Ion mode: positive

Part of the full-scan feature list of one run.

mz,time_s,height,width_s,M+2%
906.376,199,3.9e3,4,-
846.068,200,2.0e4,4,-
185.114,200,1.9e4,3,-
769.430,200,1.8e4,4,-
766.700,200,1.5e4,4,-
952.408,200,1.5e4,4,-
712.010,200,1.4e4,3,-
906.007,200,1.0e4,4,-
952.963,200,9.1e3,4,-
651.132,200,8.9e3,3,-
715.063,200,8.7e3,2,-
767.012,200,7.7e3,3,-
996.510,200,7.1e3,3,-
996.306,200,6.4e3,3,-
247.083,200,4.3e3,3,-
767.162,200,3.5e3,3,-
952.523,200,1.9e4,5,-
952.636,200,1.9e4,4,-
830.592,200,1.4e4,4,-
846.269,200,1.3e4,4,-
255.942,200,1.3e4,4,-
769.518,200,1.2e4,3,-
712.155,200,1.0e4,5,-
766.932,200,9.9e3,3,-
712.294,200,8.5e3,3,-
939.734,200,8.0e3,3,-
780.066,200,6.3e3,2,-
769.703,200,5.2e3,3,-
783.248,200,4.1e3,3,-
859.671,200,3.7e3,5,-
849.967,200,3.5e3,2,-
779.792,200,2.3e4,3,-
766.858,200,1.3e4,4,-
996.613,200,6.3e3,4,-
664.746,200,6.0e3,3,-
956.849,200,3.9e3,5,-
956.624,200,3.5e3,4,-
659.985,201,8.3e3,3,-
956.733,201,4.9e3,4,-
861.373,201,4.1e3,2,-
218.974,201,3.7e3,2,-
849.764,201,3.5e3,3,-
240.150,201,2.0e4,2,-
952.854,201,1.2e4,5,-
273.955,201,4.5e3,4,-
536.281,201,2.2e4,2,-
769.249,201,2.1e4,2,-
940.293,201,8.7e3,6,-
953.183,201,4.0e3,4,-
939.957,202,1.6e4,5,-
939.848,202,1.3e4,3,-
279.092,202,8.9e3,8,-
846.476,202,5.9e3,3,-
724.984,202,4.0e3,3,-
861.463,202,3.0e3,2,-
594.296,202,9.5e3,3,-
639.023,202,6.5e3,2,-
792.390,202,5.3e3,2,-
940.071,202,1.5e4,5,-
594.548,202,1.2e4,3,-
942.402,202,8.9e3,3,26
641.248,202,6.1e3,2,-
940.173,203,1.1e4,4,-
998.929,203,1.1e4,1,-
942.388,203,9.2e3,2,-
998.687,203,1.4e4,3,-
998.554,203,1.4e4,3,-
272.936,203,7.6e3,3,-
697.340,203,4.3e3,2,-
341.132,203,3.6e3,2,-
694.415,203,3.6e3,2,-
698.004,203,3.0e3,2,-
933.122,204,1.4e4,2,-
932.944,204,1.4e4,4,-
834.908,204,4.1e3,2,-
692.360,204,3.9e3,2,-
991.313,204,1.9e4,3,-
991.187,204,1.7e4,3,-
888.121,204,3.1e3,3,-
799.415,205,4.5e3,2,-
799.204,205,4.3e3,3,-
754.971,205,4.1e3,3,-
799.014,205,4.0e3,2,-
666.011,205,3.7e3,2,-
885.286,205,3.1e3,2,-
881.225,205,8.9e3,2,-
654.340,205,4.0e3,3,-
817.188,205,4.3e3,4,-
654.145,205,3.7e3,2,-
817.579,205,3.1e3,3,-
203.063,206,1.4e4,3,-
881.341,206,7.0e3,2,-
805.594,206,3.2e3,2,-
805.185,206,5.1e3,3,-
805.390,206,4.2e3,2,-
873.934,206,4.1e3,2,-
257.975,206,4.1e3,5,-
759.179,206,3.8e3,3,-
637.867,206,3.6e3,2,-
638.355,207,4.4e3,3,-
678.365,207,3.2e3,2,-
272.933,207,8.4e3,5,-
282.907,207,3.6e3,2,-
574.280,207,3.6e3,2,-
574.536,207,4.6e3,3,-
765.703,208,3.7e3,2,-
279.092,208,8.9e3,3,-
273.951,208,4.4e3,11,-
256.954,208,3.4e3,17,-
474.356,208,1.5e4,2,-
304.248,209,9.4e3,2,-
257.979,209,4.3e3,3,-
229.139,209,6.1e3,2,-
284.054,209,8.0e3,3,-
218.151,209,5.5e3,10,-
262.073,210,1.1e4,4,-
272.936,210,8.7e3,3,-
218.974,210,4.2e3,7,-
257.975,210,4.2e3,3,-
760.572,210,3.0e3,3,-
331.208,210,9.1e3,4,-
255.942,211,1.3e4,16,-
98.984,211,4.2e3,3,-
318.879,211,1.3e4,2,-
188.918,211,1.2e4,1,-
231.907,211,8.9e3,57,-
273.955,211,8.2e3,2,-
733.790,211,1.1e4,2,-
272.933,211,8.9e3,28,-
733.986,211,7.8e3,2,-
733.386,211,5.2e3,2,-
734.190,211,4.9e3,2,-
90.526,211,4.3e3,107,-
733.584,212,8.8e3,2,-
126.990,212,4.9e3,21,-
916.984,212,3.9e3,2,-
916.730,212,3.2e3,3,-
115.961,212,3.6e3,7,-
622.926,212,3.2e3,2,-
171.148,213,1.9e4,3,-
543.778,213,4.7e3,2,-
724.696,213,4.1e3,2,-
73.532,213,4.0e3,109,-
719.374,213,3.6e3,2,-
544.025,213,5.0e3,2,-
256.954,213,3.7e3,4,-
782.566,213,3.1e3,8,-
282.903,214,3.9e3,11,-
647.976,214,3.4e3,2,-
648.763,214,7.7e3,2,-
486.483,214,3.4e3,2,-
779.733,214,4.7e3,2,-
779.412,214,3.6e3,4,-
608.307,214,3.1e3,2,-
209.201,215,3.1e3,3,-
273.955,215,4.4e3,2,-
476.335,215,9.4e3,1,-
695.881,216,1.3e4,2,-
706.868,216,6.5e3,2,-
236.164,216,4.7e3,3,-
970.417,216,3.9e3,2,-
476.906,216,8.6e3,2,-
714.855,216,6.1e3,3,-
236.168,216,5.4e3,4,-
613.339,216,5.3e3,2,-
147.035,216,4.5e3,77,-
584.567,216,3.9e3,2,-
633.846,217,3.3e3,1,-
295.050,217,4.9e3,3,-
217.104,217,4.2e3,3,-
256.954,217,3.7e3,3,-
149.059,217,1.5e4,3,-
234.081,217,1.1e4,3,-
199.129,217,6.8e3,1,-
448.338,217,3.1e3,2,-
646.576,218,2.2e4,3,-
646.324,218,1.4e4,3,-
233.199,218,9.3e3,3,-
861.424,218,5.5e3,3,-
371.264,218,3.9e3,22,-
115.958,218,3.2e3,8,-
656.058,218,4.7e3,2,-
656.310,218,4.2e3,3,-
782.563,218,3.4e3,5,-
312.149,218,5.0e3,3,-
104.008,218,3.3e3,121,-
655.807,218,3.2e3,3,-
231.904,219,6.4e3,3,-
331.204,219,3.4e3,2,-
218.148,220,5.1e3,3,-
703.572,220,6.1e3,17,-
799.102,220,5.6e3,3,-
798.933,220,5.3e3,2,-
257.975,220,4.3e3,10,-
737.232,221,4.5e3,2,-
884.876,221,4.3e3,2,-
885.085,221,3.4e3,3,-
737.751,221,3.3e3,2,-
884.676,221,5.4e3,3,-
218.151,222,5.4e3,2,-
